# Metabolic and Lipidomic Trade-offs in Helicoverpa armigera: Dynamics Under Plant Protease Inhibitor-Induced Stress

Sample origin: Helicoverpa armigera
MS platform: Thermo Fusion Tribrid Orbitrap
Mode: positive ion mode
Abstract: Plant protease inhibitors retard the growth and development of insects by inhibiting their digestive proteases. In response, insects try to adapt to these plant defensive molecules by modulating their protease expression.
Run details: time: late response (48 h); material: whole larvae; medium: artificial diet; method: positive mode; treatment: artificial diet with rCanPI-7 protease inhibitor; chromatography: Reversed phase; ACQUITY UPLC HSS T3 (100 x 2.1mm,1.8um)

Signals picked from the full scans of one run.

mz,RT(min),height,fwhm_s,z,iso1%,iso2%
390.261,1.28,5.8e4,9,-,-,-
329.266,1.28,5.2e4,20,-,-,-
386.324,1.28,5.0e4,13,-,-,-
577.273,1.31,1.0e6,15,1,30,6
544.263,1.31,8.4e5,13,1,28,6
612.310,1.31,5.1e5,13,1,29,-
617.266,1.31,4.0e5,15,1,32,-
601.273,1.31,3.1e5,13,1,33,-
291.230,1.31,1.9e5,20,-,-,-
449.296,1.31,1.8e5,13,-,-,-
332.314,1.31,1.8e5,9,-,-,-
580.357,1.31,1.8e5,11,1,43,-
407.277,1.31,1.4e5,15,-,-,-
259.204,1.31,1.4e5,44,1,27,-
488.272,1.31,1.4e5,15,-,-,-
331.265,1.31,1.3e5,20,-,-,-
299.256,1.31,1.3e5,15,-,-,-
723.416,1.31,1.2e5,7,-,-,-
478.290,1.31,9.6e4,18,-,-,-
633.241,1.31,8.1e4,13,-,-,-
564.227,1.31,7.5e4,11,-,-,-
243.209,1.31,6.8e4,15,-,-,-
546.352,1.31,6.4e4,7,-,-,-
558.219,1.31,6.2e4,11,-,-,-
894.528,1.31,6.1e4,20,-,-,-
499.263,1.31,5.0e4,16,-,-,-
872.557,1.31,4.8e4,9,-,-,-
367.243,1.34,4.8e5,29,-,-,-
542.245,1.34,3.3e5,15,1,22,-
562.347,1.34,2.7e5,13,1,33,-
424.243,1.34,2.2e5,13,1,28,-
564.363,1.34,1.7e5,13,-,-,-
360.308,1.34,1.5e5,13,1,23,-
312.251,1.34,1.3e5,13,-,-,-
344.241,1.34,1.1e5,18,2,38,-
447.270,1.34,1.1e5,16,-,-,-
263.235,1.34,1.0e5,20,-,-,-
463.244,1.34,9.7e4,11,-,-,-
783.506,1.34,9.5e4,9,-,-,-
483.290,1.34,9.2e4,15,-,-,-
